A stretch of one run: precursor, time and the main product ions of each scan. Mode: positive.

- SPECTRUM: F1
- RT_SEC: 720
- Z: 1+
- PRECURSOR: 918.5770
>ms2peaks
86.0972;20
125.0002;12
184.0737;100
185.0769;3
918.5784;15

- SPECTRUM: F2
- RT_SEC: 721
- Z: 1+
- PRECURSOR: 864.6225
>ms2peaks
60.0817;3
86.0971;16
125.0001;10
184.0736;100
185.0769;3
806.5697;16
807.5776;4

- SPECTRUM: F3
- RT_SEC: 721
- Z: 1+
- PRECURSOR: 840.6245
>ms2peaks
60.0817;4
86.0972;18
125.0002;10
184.0738;100
185.0771;3
782.5698;15
783.5716;5

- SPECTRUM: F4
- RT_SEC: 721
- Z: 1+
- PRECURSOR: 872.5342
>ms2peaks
86.0972;30
91.9319;3
102.1285;2
115.0456;3
125.0003;12
146.9821;15
184.0738;100
185.0771;3
214.8935;3
236.7416;2
376.8673;3
547.7828;3
621.4872;3
804.5488;12

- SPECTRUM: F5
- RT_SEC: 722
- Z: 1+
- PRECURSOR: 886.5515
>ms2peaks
86.0972;22
91.9322;5
125.0005;9
146.9822;3
184.0737;100
185.0768;5
198.0894;2
828.5239;6
886.5517;13

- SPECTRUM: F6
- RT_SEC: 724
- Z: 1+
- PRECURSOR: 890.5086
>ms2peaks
71.0736;2
84.9121;4
86.0972;28
91.9321;2
104.1078;4
125.0001;12
184.0737;100
185.0776;5
198.9682;2
367.1940;2
832.5920;4
890.5157;13

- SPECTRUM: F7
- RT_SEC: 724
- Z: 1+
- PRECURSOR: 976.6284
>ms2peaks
86.0972;20
91.9281;3
91.9343;3
125.0002;11
184.0737;100
185.0773;3
918.5759;23
919.5789;10

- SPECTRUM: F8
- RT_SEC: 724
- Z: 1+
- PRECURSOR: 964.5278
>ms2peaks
71.0738;3
79.0547;4
86.0973;53
91.0550;3
91.9273;4
91.9324;8
104.1074;4
125.0004;17
146.9820;49
184.0739;100
295.1393;4
300.7287;4
645.4850;57
646.4846;14
769.4772;14
770.4830;5
828.4107;4
828.5533;86
829.5532;44
964.5247;12

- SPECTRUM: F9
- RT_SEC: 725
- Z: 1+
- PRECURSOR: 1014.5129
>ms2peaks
71.0738;3
86.0972;22
91.9320;7
125.0003;11
184.0738;100
185.0773;6
978.5250;3
1014.5188;13

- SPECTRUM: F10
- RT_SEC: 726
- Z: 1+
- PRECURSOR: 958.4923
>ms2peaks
86.0972;36
91.9280;8
91.9342;9
125.0004;13
146.9826;4
184.0736;100
185.0764;2
367.1955;4
376.7342;2
550.3286;3
645.4851;4
785.4705;3
809.6794;2
828.5510;4
890.5164;3
900.4337;14
901.4496;4
917.5408;2

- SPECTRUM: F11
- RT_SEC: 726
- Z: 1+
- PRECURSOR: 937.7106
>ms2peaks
86.0970;20
104.1077;3
125.0001;10
132.9055;6
184.0737;100
185.0775;4
806.5704;22
807.5706;7

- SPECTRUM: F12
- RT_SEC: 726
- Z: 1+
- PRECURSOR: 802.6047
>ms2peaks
60.0817;3
86.0972;14
91.9310;2
125.0002;8
184.0737;100
185.0774;3
744.5552;13
745.5554;4

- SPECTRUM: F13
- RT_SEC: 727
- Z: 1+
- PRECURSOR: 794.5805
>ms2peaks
59.0613;5
86.0972;21
88.1129;3
125.0002;12
184.0737;100
185.0772;2

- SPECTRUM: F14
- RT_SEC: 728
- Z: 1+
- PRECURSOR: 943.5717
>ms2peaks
71.0738;2
86.0972;35
91.9304;5
125.0002;12
146.9821;10
184.0737;100
685.5386;14
686.5379;12
687.5457;3
883.4883;3

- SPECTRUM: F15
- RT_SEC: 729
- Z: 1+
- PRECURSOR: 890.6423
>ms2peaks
71.0738;2
86.0972;24
104.1077;2
125.0002;12
184.0737;100
185.0775;5
832.5901;8
833.5992;3

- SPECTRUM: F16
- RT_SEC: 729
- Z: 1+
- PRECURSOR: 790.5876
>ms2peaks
71.0738;2
86.0972;17
125.0002;10
184.0737;100
649.5153;5

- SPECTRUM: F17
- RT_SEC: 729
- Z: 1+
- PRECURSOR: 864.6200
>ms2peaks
60.0817;3
86.0971;17
125.0002;8
184.0737;100
185.0776;3
806.5705;17
807.5727;4

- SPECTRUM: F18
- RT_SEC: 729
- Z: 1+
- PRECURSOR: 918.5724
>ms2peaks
86.0972;19
125.0002;12
184.0737;100
185.0771;3
918.5765;14

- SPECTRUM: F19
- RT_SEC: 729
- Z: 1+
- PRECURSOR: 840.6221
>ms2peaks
60.0817;3
86.0972;17
125.0003;8
184.0738;100
185.0777;3
782.5711;14
783.5743;5

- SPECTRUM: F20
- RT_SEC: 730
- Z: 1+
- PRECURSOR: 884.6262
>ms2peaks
86.0972;15
125.0002;8
184.0737;100
185.0773;3
826.5735;16
827.5756;5

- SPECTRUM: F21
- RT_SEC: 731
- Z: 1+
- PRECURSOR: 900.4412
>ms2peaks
86.0972;19
91.9319;2
125.0002;12
184.0737;100
185.0773;6
900.4402;7

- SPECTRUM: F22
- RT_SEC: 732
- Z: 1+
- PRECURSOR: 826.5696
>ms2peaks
60.0817;3
86.0972;17
125.0002;10
184.0737;100
185.0775;3
826.5737;11

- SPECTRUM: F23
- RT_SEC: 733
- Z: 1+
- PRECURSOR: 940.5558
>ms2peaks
86.0973;32
87.1006;4
99.0813;3
125.0004;7
146.9820;16
184.0737;100
185.0784;6
239.0765;4
332.0928;3
400.8211;4
644.0623;4
671.5128;4
685.5373;28
714.4906;4
881.4924;6
940.5599;37

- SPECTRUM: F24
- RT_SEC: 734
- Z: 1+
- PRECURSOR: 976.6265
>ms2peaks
86.0972;15
88.1127;4
91.9290;4
125.0002;11
184.0737;100
185.0775;3
918.5779;24
919.5775;10

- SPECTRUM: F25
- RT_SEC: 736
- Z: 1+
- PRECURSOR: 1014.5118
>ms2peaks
86.0973;21
91.9315;7
125.0002;14
184.0738;100
185.0773;5
1014.5238;10

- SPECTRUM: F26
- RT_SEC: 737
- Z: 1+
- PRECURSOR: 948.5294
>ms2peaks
71.0738;2
86.0972;22
125.0002;14
184.0737;100
185.0774;5
912.5631;2
948.5362;11

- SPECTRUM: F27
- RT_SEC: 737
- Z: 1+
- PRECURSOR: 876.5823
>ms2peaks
86.0972;20
91.9325;3
125.0003;11
184.0738;100
185.0770;4
876.5858;8

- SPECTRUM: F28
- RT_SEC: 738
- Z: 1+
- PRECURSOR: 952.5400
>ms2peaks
71.0737;2
86.0972;22
125.0003;11
184.0737;100
185.0777;8
952.5395;10

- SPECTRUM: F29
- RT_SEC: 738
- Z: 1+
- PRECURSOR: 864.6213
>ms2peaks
60.0817;3
81.0707;2
86.0971;17
125.0002;9
184.0736;100
185.0772;3
603.5361;3
604.5384;4
806.5703;15
807.5745;5

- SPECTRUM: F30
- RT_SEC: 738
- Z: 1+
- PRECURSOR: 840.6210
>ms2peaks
60.0817;3
86.0972;16
125.0002;9
184.0737;100
185.0773;3
782.5707;15
783.5734;4

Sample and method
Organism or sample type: Homo sapiens
Mass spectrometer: Q-Exactive
Preparation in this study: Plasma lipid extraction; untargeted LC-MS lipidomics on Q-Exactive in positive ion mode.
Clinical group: normal control
Method: positive mode LC-MS, Q-Exactive
Material: plasma
Dataset: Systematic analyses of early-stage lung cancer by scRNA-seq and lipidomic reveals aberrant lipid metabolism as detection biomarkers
